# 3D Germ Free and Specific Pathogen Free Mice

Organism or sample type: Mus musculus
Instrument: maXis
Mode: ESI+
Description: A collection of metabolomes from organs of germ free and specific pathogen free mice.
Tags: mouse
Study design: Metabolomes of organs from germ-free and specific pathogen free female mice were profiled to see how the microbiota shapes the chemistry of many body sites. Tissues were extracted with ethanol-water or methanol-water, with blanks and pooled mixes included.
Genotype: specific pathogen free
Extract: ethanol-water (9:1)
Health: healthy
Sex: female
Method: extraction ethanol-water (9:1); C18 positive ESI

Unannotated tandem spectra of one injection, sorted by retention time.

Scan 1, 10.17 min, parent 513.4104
513.4125:999 488.7610:97 470.1500:99 411.2818:109 408.7922:106 381.8113:104 380.8166:104 380.2853:99 359.8366:180 357.8145:123 344.1552:116 339.2753:104 318.7956:118 283.2654:125 260.0886:97 244.8474:130 185.8895:116 165.0850:111 149.9774:113 148.9737:120 139.0820:116 89.0594:111

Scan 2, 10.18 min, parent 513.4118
513.4095:999 511.2997:103 510.4927:133 469.3094:184 408.7831:210 380.3519:117 371.1638:152 354.3418:119 307.8418:97 307.1020:103 299.2487:89 291.1477:109 286.9873:105 284.8462:95 283.2715:146 256.2617:95 251.0863:127 181.1210:129 177.0695:95 171.0120:117 118.0827:109 107.9687:133

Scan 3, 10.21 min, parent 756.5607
756.5587:999 749.9783:77 727.4655:80 669.9211:75 646.9127:77 604.5826:84 589.0575:75 461.3047:83 446.9784:78 376.2531:89 342.7776:83 269.0382:77 246.2368:78 225.8796:78 225.0976:110 185.0775:83 184.0746:177 181.9484:93 159.8833:86 132.0992:77 117.0922:102 86.0980:80

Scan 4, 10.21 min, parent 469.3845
469.3818:999 467.2829:92 452.4162:119 429.2626:61 424.4166:87 410.8891:96 398.2310:78 393.8163:90 385.1426:70 327.1420:60 321.8354:61 296.1512:72 270.2492:65 254.2517:92 239.1454:103 227.1931:101 206.0895:115 185.8896:94 184.8865:106 162.1053:142 136.0790:67 98.9193:148

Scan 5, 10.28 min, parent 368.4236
368.4220:999 350.3264:46 345.2514:58 339.6783:45 334.2887:66 330.0354:53 325.3310:120 324.3238:311 283.1273:59 282.3017:80 269.8996:47 203.2598:62 185.8896:43 183.1839:47 181.1582:38 174.1034:88 164.1516:82 111.1184:91 95.0861:90

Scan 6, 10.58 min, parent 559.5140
559.5137:999 557.5154:122 557.4449:158 536.8871:127 536.8318:138 519.3142:151 516.3062:102 515.3139:151 445.4326:136 434.1233:136 421.2400:104 399.8625:124 383.1435:104 369.3518:172 347.1818:127 343.1416:147 323.1629:108 244.8753:120 219.0220:156 203.0357:122 184.8907:335 117.0887:118

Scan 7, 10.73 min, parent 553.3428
553.3510:383 551.6296:220 551.4705:151 551.3538:179 512.2888:140 511.2807:138 442.7818:169 394.9812:143 384.9635:140 381.8613:133 347.0418:130 263.1790:161 239.1490:130 232.9764:194 221.1546:133 217.1847:135 203.1267:158 177.1160:171 142.9748:151 142.9381:999 109.9774:164 90.9757:140

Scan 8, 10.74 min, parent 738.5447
738.5426:999 736.5188:114 736.4597:181 735.4506:375 489.6707:112 469.9427:119 469.8264:140 426.8355:104 417.2430:110 384.8729:110 352.7859:106 335.0337:127 310.8714:136 309.0096:108 261.1602:117 252.9633:127 217.0816:149 215.1444:121 203.1223:250 185.1178:136 173.1131:125 145.0882:155

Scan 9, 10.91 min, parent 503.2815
503.2840:999 501.1042:114 463.1855:126 458.2896:105 457.2777:298 443.3424:121 441.0684:100 399.2484:158 355.1803:105 326.9409:114 320.8770:144 309.1326:100 304.8382:154 247.2143:102 206.8951:126 185.8844:102 176.0631:109 173.0141:119 165.0878:158 159.1051:119 128.9517:116 80.9591:128

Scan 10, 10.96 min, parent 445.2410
445.2386:999 443.3406:91 443.2084:131 401.2318:102 400.2529:146 399.2365:261 354.2368:93 345.1187:120 342.2144:93 341.1894:135 286.1391:120 284.1519:124 277.0561:97 275.1272:102 226.9476:115 208.9445:230 197.0115:100 184.8856:100 176.0688:197 162.0472:93 143.0128:148 140.9592:104

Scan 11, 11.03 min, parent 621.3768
619.4343:194 619.3732:264 573.3593:114 555.3997:147 554.4025:98 553.3921:313 450.2465:85 385.2098:86 357.2780:98 338.6943:77 315.1883:157 314.1865:239 313.1798:999 281.8784:77 255.1155:101 245.1095:96 233.1831:89 226.9461:90 216.9214:122 215.1246:104 188.9871:86 162.0576:89

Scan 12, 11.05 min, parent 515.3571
515.3557:999 513.4208:146 492.3383:92 470.3116:90 469.3207:133 426.8050:131 412.2699:152 411.2629:176 354.8150:95 349.1234:99 324.1695:90 319.7950:90 317.1678:118 312.1150:116 310.8135:146 284.2836:101 283.2690:191 245.8480:94 199.8684:95 176.0927:101 176.0695:183 134.0188:105

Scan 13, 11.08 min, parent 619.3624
619.3641:999 617.4000:208 615.5841:112 573.3686:119 538.5460:103 536.9556:100 505.9066:100 491.3697:91 427.0077:107 386.0707:101 353.8018:100 340.9574:107 328.9775:96 315.1864:94 314.1866:92 313.1776:331 268.8224:100 248.9826:91 216.9526:92 200.9562:107 184.8932:101 172.9561:103

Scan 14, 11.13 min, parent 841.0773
838.0778:436 837.8707:488 693.2799:466 676.9271:436 533.3293:443 507.0043:496 403.2613:458 360.7428:668 316.7068:683 287.1888:586 261.1706:488 229.1390:623 221.1310:428 205.1319:458 203.1297:616 200.1176:443 191.1244:428 175.1491:436 145.0882:451 117.0912:999 87.0451:436 82.8860:443

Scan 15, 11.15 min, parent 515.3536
515.3528:999 488.0589:138 477.1071:122 469.3752:126 469.3069:241 430.1036:117 408.7871:107 363.7922:128 311.1911:141 310.9702:113 300.1982:113 242.8426:130 218.0527:102 208.8814:106 185.8844:107 181.9647:107 180.1165:134 162.0473:104 149.0807:98 148.9837:109 132.9873:115 90.9776:117

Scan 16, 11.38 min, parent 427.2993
427.3036:999 425.3277:185 425.2827:88 398.7405:121 385.1754:138 358.3167:112 344.2197:95 335.0322:149 331.2842:123 317.0974:90 305.2042:99 298.9612:114 260.9536:125 230.0320:95 206.8938:103 193.1206:88 185.8858:90 176.0622:123 175.0400:146 158.9625:114 134.9998:86 90.9751:118

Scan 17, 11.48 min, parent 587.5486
587.5454:999 496.1416:102 477.2502:113 415.8645:115 380.9916:94 349.2448:97 348.9180:99 333.2684:102 300.1467:145 284.8091:90 270.9491:90 247.1017:101 222.9763:102 218.0878:101 204.1309:90 191.0666:90 177.9646:108 176.0668:90 170.9677:120 158.9691:108 148.9711:99 90.9757:90

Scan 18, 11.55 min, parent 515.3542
515.3521:999 513.5208:134 478.7437:116 469.3843:125 447.0108:105 445.3983:118 408.7953:97 381.8094:116 362.2343:125 339.0037:107 327.2238:125 308.8834:107 256.2610:147 254.9111:107 243.9457:98 240.9681:104 226.8929:107 184.8823:100 182.9736:97 162.9741:100 102.0875:114 90.9754:216

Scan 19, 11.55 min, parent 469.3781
469.3838:999 467.5665:317 433.2781:309 429.4839:439 352.8080:317 336.2387:398 329.1505:366 311.9549:471 298.9759:357 287.1743:349 275.1494:341 269.0766:357 261.1021:292 241.1131:447 176.0651:487 162.9970:317 162.0525:357 158.9717:366 148.9904:341 95.0839:520 90.9773:528 89.0592:520

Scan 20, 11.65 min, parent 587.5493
587.5521:999 585.3928:99 558.9665:95 517.3199:97 457.8537:99 419.0614:115 380.9804:91 353.2651:91 323.2532:100 290.9376:99 283.2549:91 270.9658:93 249.0150:111 217.0912:93 216.9195:122 191.0284:100 181.9487:102 160.0344:93 144.0991:131 139.0003:100 90.9784:161 80.8894:118

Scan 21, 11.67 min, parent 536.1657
415.0405:214 344.9709:238 338.8553:226 326.9638:217 301.0577:457 300.0589:370 299.0658:999 283.0444:358 282.2758:316 281.0847:232 281.0511:632 263.3083:220 262.2599:274 229.0370:214 225.0428:358 223.0615:328 221.0839:262 175.9500:211 167.0567:479 162.0525:235 149.0492:208 72.9288:232

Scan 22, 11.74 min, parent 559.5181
559.5173:999 557.4803:132 536.8340:144 515.3221:232 469.3029:116 457.2679:128 356.9515:114 341.2749:151 288.9442:128 287.0012:123 265.2701:149 226.9618:139 216.9186:118 200.9431:142 191.0231:144 185.8983:137 174.9995:121 158.9604:295 148.9815:144 136.0122:167 106.9655:139 90.9759:139

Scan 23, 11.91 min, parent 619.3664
619.3664:999 617.4613:162 617.4041:258 616.5956:193 602.5609:148 447.1382:145 412.8781:150 394.7558:167 370.1589:198 315.1060:165 291.2288:129 288.9435:157 278.9220:131 257.0395:143 255.2293:131 255.1626:150 218.9223:136 217.0762:162 216.9228:258 196.8663:143 148.9811:153 90.9794:136

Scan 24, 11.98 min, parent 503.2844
503.2812:999 501.3734:123 482.2661:73 464.4270:75 457.2794:195 417.6663:106 399.2436:79 301.2221:91 300.8048:72 279.1878:78 235.1264:81 235.0563:95 219.0606:94 197.0087:78 193.0087:94 186.8939:98 185.8871:76 185.0127:90 170.9625:78 162.0472:72 109.0807:81 107.9665:71

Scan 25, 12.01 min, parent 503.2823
503.2793:999 501.3690:101 501.3564:114 459.3167:154 458.2868:209 457.2769:169 399.2348:114 339.1433:103 313.0553:103 307.1361:108 253.8747:121 251.0857:127 249.8871:138 241.1012:112 211.0354:130 189.0466:101 188.1512:110 185.8869:110 173.1341:127 140.9660:149 132.9801:121 123.0103:114

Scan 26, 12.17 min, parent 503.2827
503.2834:999 501.3589:263 500.3748:127 458.2783:114 457.2748:353 437.2070:118 435.9609:112 366.2684:112 357.2062:118 333.1415:149 327.2106:118 311.0859:110 300.0125:120 298.9873:114 269.9979:107 269.1493:138 250.2553:110 204.9867:136 178.9924:110 162.0472:110 148.9375:123 116.9922:145

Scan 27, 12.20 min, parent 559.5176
559.5172:999 557.4391:157 516.3160:135 515.3220:215 458.2880:97 388.8040:120 301.0675:97 258.8919:101 242.0011:106 226.9542:150 222.9737:99 218.9140:171 216.9256:287 203.1272:99 196.8808:104 176.0660:104 162.0501:207 133.0838:104 128.9565:120 111.1124:102 90.9758:260 80.0514:116

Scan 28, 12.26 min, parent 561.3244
561.3215:999 559.5183:506 559.3790:369 525.4217:77 515.3281:170 283.9176:77 279.0086:96 267.9897:84 254.9915:71 253.1348:73 218.9147:69 202.9853:77 191.0723:69 191.0201:75 190.9239:87 162.0446:69 162.0195:103 159.9664:90 158.9674:71 122.9797:91 113.0611:81 96.9190:68

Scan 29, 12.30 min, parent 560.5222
560.5236:999 558.8971:340 557.4617:513 529.2756:380 519.1356:386 516.3177:393 487.7090:366 442.1433:366 428.9925:366 423.0064:346 396.1170:353 381.3110:340 330.8715:406 268.9349:393 247.0963:366 233.0074:393 226.9491:686 224.1956:440 203.1359:466 191.9034:340 158.9625:852 82.9478:460

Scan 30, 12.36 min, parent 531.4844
531.4842:999 529.3787:100 386.1411:98 373.1432:96 347.1777:100 340.1174:100 339.1509:102 269.0343:135 243.2911:102 233.1486:126 226.9828:94 226.9509:245 210.0459:115 197.1002:94 197.0416:124 162.0543:103 160.0287:216 158.9659:177 134.9993:102 134.0181:135 106.9648:113 90.9766:173

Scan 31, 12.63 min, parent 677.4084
677.4042:999 631.4142:156 570.3260:177 559.3751:186 517.3648:174 499.3305:186 386.9905:162 349.2079:156 341.0210:153 327.0741:153 279.8858:159 256.9568:156 246.0562:159 226.9537:273 216.9151:192 210.0437:186 208.8900:162 186.1257:159 184.8884:240 176.1317:162 162.0852:213 135.0007:153

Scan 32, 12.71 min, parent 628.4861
626.9502:108 626.3885:123 615.0812:108 578.8773:90 562.3391:92 561.4995:279 560.5963:105 560.5018:999 491.0173:107 480.1803:112 357.2389:116 300.2113:95 272.9677:92 272.0457:95 238.9513:95 226.9505:255 191.9298:108 184.9013:103 158.9624:180 87.0429:114 87.0207:107 80.9606:112

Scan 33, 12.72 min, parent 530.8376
523.4896:137 507.3563:168 486.9777:160 485.3166:150 474.0130:183 402.9647:150 394.3284:150 393.2161:145 350.0170:147 325.0163:137 285.8458:134 260.9417:137 228.8796:142 227.9482:142 226.9521:999 225.0762:139 175.9545:173 162.9996:165 158.9637:511 149.9845:145 135.0003:155 134.0204:137

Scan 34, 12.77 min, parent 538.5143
536.4321:34 471.3281:43 379.7786:51 369.2117:42 311.2961:54 283.2807:68 282.9444:47 282.2755:187 265.2693:222 264.2653:999 253.2669:68 252.2676:192 219.0557:40 200.9539:58 198.8022:37 198.2197:35 173.9656:37 107.0875:34 106.9991:45 94.0781:41 90.9791:35 86.1028:35

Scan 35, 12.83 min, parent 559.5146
559.5167:999 557.4344:169 515.3143:214 488.7868:150 465.2315:142 357.1864:159 311.2779:135 284.2786:138 275.0870:133 258.9131:147 241.0979:145 239.1296:135 226.9498:180 217.1782:159 216.9221:301 216.8707:171 203.0214:197 193.0082:130 160.0288:242 158.9706:154 135.0026:128 90.9786:335

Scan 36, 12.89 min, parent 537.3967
537.3948:999 535.3391:111 453.7829:93 379.7774:92 363.7843:100 350.2238:93 329.0193:93 318.7995:90 311.2869:117 291.8002:98 283.2806:201 282.2809:144 281.3086:150 265.2730:147 264.2702:716 263.0670:90 256.2646:93 252.2791:90 210.0530:107 206.9645:130 185.8904:98 74.9407:101

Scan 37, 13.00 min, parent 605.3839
603.4901:78 603.4084:460 602.9861:76 559.3423:46 557.5009:65 555.4751:73 547.1485:113 543.0041:84 541.2592:111 539.4663:50 539.4155:53 538.5064:59 538.4025:667 537.4633:94 537.3943:999 532.4713:57 526.8123:52 404.2959:86 369.1961:94 342.0056:139 251.9690:94 239.0935:86

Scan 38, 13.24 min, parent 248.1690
207.1241:85 190.1201:146 189.1098:79 188.1163:69 165.1127:133 158.0839:73 150.1483:105 149.0881:263 148.0896:310 126.0943:123 125.0882:91 124.0877:999 121.0782:95 115.0524:115 107.0578:121 55.0606:75
